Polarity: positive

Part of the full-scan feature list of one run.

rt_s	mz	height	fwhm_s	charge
509	242.282	1.7e3	7	-
509	344.229	1.8e3	53	-
509	693.487	9.5e3	4	1
510	167.993	4.3e3	2	-
510	366.370	3.9e3	3	-
510	316.932	3.5e3	1	-
510	100.111	3.3e3	28	-
510	132.054	3.0e3	2	-
510	382.322	2.3e3	4	-
510	225.200	1.8e3	1	-
511	834.598	8.5e3	8	1
511	718.539	4.7e3	15	1
511	770.570	3.8e3	12	-
511	515.358	3.1e3	25	-
511	721.643	2.8e3	4	1
511	846.537	2.2e3	15	1
511	672.542	2.2e3	3	1
511	312.152	1.8e3	26	-
511	171.147	1.8e3	6	-
511	882.493	1.6e3	8	-
511	229.142	8.2e3	2	-
511	766.544	6.4e3	51	1
511	427.304	6.1e3	26	-
511	628.516	4.0e3	4	1
511	692.520	2.4e3	8	-
511	915.541	1.9e3	7	-
511	315.182	1.6e3	9	-
511	744.557	8.1e3	40	1
511	584.487	6.5e3	4	1
511	709.508	6.4e3	10	-
511	471.332	4.4e3	25	-
511	284.292	2.0e3	3	-
511	898.548	1.6e3	7	-
512	468.405	2.0e3	4	-
512	473.361	8.4e3	5	1
512	512.428	7.1e3	4	1
512	685.435	6.9e3	11	1
512	540.461	6.2e3	3	1
512	856.578	3.1e3	24	-
512	383.278	4.0e3	6	-
513	607.388	2.6e3	9	-
513	820.524	2.5e3	13	1
513	270.279	1.6e3	2	-
513	226.160	1.5e3	4	-
513	768.580	3.5e3	16	-
514	513.438	1.6e3	2	-
514	872.535	2.3e3	10	1
514	560.415	2.3e3	14	-
514	284.295	1.9e3	8	-
515	889.525	2.6e3	12	1
515	301.076	2.6e3	21	-
516	429.241	6.2e3	4	1
516	121.028	3.4e3	3	-
516	167.033	2.9e3	4	-
516	638.604	2.7e3	3	1
516	745.553	2.2e3	2	-
516	730.540	1.9e3	9	-
517	383.204	2.7e3	32	-
517	220.026	4.8e3	3	-
518	218.151	2.2e3	3	-
518	713.438	1.6e3	6	-
519	516.390	2.3e3	8	-
520	270.279	2.1e3	3	-
520	814.571	2.0e3	9	1
520	460.308	2.1e3	4	-
520	306.131	2.0e3	29	-
520	347.175	1.7e3	4	-
520	504.361	4.8e3	4	1
520	403.239	3.4e3	4	1
520	481.283	2.8e3	3	-
520	245.099	1.8e3	16	-
521	248.055	4.0e3	108	-
521	171.151	1.8e3	6	-
521	320.148	1.6e3	35	-
521	459.303	7.0e3	4	-
521	236.070	3.8e3	2	-
522	792.586	3.3e3	5	1
522	139.096	1.8e3	37	-
522	235.043	2.6e3	61	-
523	236.073	3.9e3	14	-
523	271.154	1.5e3	2	-
523	100.076	2.0e3	3	-
524	229.142	7.2e3	4	-
524	242.282	1.5e3	14	-
525	230.141	2.3e3	8	-
525	218.148	1.8e3	3	-
525	126.067	1.6e3	37	-
525	766.572	7.4e3	11	-
525	166.106	5.2e3	15	-
526	270.275	2.1e3	4	-
526	154.159	1.6e3	71	-
526	239.149	1.6e3	4	-
526	321.317	3.9e3	3	1
527	550.628	6.6e3	4	1
527	767.575	2.9e3	11	-
527	190.106	2.3e3	10	-
527	218.151	2.0e3	4	-
527	300.097	1.6e3	17	-
528	217.107	6.8e3	4	-
528	220.023	5.3e3	63	-
528	226.160	2.0e3	5	-
528	190.110	1.9e3	8	-
528	171.150	1.8e3	23	-
528	226.157	1.8e3	10	-
531	217.104	5.9e3	7	-
532	419.315	3.5e3	8	1
533	441.297	5.5e3	7	1
533	220.026	4.9e3	5	-
533	229.139	5.9e3	4	-
534	754.536	8.8e3	20	-
534	218.148	1.7e3	3	-
535	406.263	2.2e3	18	-
535	139.095	1.7e3	6	-
535	755.537	3.3e3	23	-
535	270.279	1.9e3	6	-
537	560.497	5.1e3	3	1
537	152.118	1.9e3	20	-
537	220.023	5.1e3	35	-
537	520.508	1.0e4	7	1
538	147.931	4.5e3	69	-
540	332.335	1.0e4	3	-
540	393.214	7.3e3	2	-
540	280.098	7.0e3	1	-
540	167.994	4.9e3	2	-
540	132.054	4.0e3	1	-
540	179.064	2.2e3	1	-
540	133.064	1.7e3	2	-
541	236.073	3.6e3	14	-
541	788.608	2.5e3	7	-
541	140.999	1.6e3	48	-
541	230.141	1.9e3	4	-
541	218.151	1.9e3	9	-
541	788.614	2.1e3	10	-
542	226.157	2.9e3	2	-
543	217.104	6.5e3	11	-
543	706.535	2.8e3	19	1
544	217.107	6.2e3	6	-
544	147.932	4.6e3	41	-
544	455.314	2.0e3	9	-
544	229.142	6.1e3	17	-
544	781.554	8.4e3	30	-
545	433.329	1.8e3	8	1
545	102.091	1.7e3	21	-
546	621.442	1.6e3	6	-
547	226.160	1.8e3	2	-
547	100.113	1.6e3	3	-
548	152.119	1.9e3	13	-
548	230.141	1.9e3	6	-
549	149.931	5.2e3	98	-
550	217.107	6.0e3	1	-
551	788.621	2.0e3	10	-
551	166.102	4.9e3	4	-
552	100.113	1.7e3	3	-
552	100.076	2.0e3	26	-
553	354.280	2.3e3	5	-
553	756.551	1.9e3	4	-
553	832.584	1.8e3	4	-
554	218.151	2.0e3	6	-
554	230.141	1.8e3	2	-
554	832.574	1.6e3	3	-
555	229.139	6.1e3	3	-
555	270.275	3.2e3	3	-
555	406.262	2.0e3	5	1
555	756.542	2.0e3	6	-
555	794.603	1.9e3	28	-
555	166.102	4.3e3	2	-
557	229.142	6.1e3	3	-
559	270.279	2.6e3	3	-
561	217.107	6.4e3	3	-
562	229.142	6.9e3	3	-
562	133.074	1.6e3	7	-
563	270.275	2.2e3	3	-
566	217.104	6.8e3	6	-
566	236.073	3.2e3	16	-
567	270.275	1.6e3	3	-
568	139.097	1.9e3	41	-
570	280.098	8.2e3	1	-
570	312.330	8.1e3	3	-
570	393.213	6.6e3	2	-
570	310.313	5.7e3	2	-
570	133.063	3.0e3	3	-
570	382.314	2.3e3	2	-
570	122.096	1.9e3	68	-
570	339.345	1.7e3	11	-
571	236.070	4.1e3	3	-
571	768.588	3.1e3	26	1
571	733.555	1.8e3	13	-
571	812.612	1.5e3	27	-
572	154.160	1.6e3	21	-
572	354.285	2.6e3	34	-
573	790.564	1.8e3	27	-
573	242.282	1.5e3	12	-
573	230.144	2.1e3	2	-
573	133.073	1.7e3	7	-
573	400.304	1.6e3	14	-
573	756.549	3.2e3	55	1
573	235.043	2.8e3	59	-
574	788.620	3.3e3	20	-
574	171.151	1.7e3	9	-
574	516.388	1.6e3	9	-
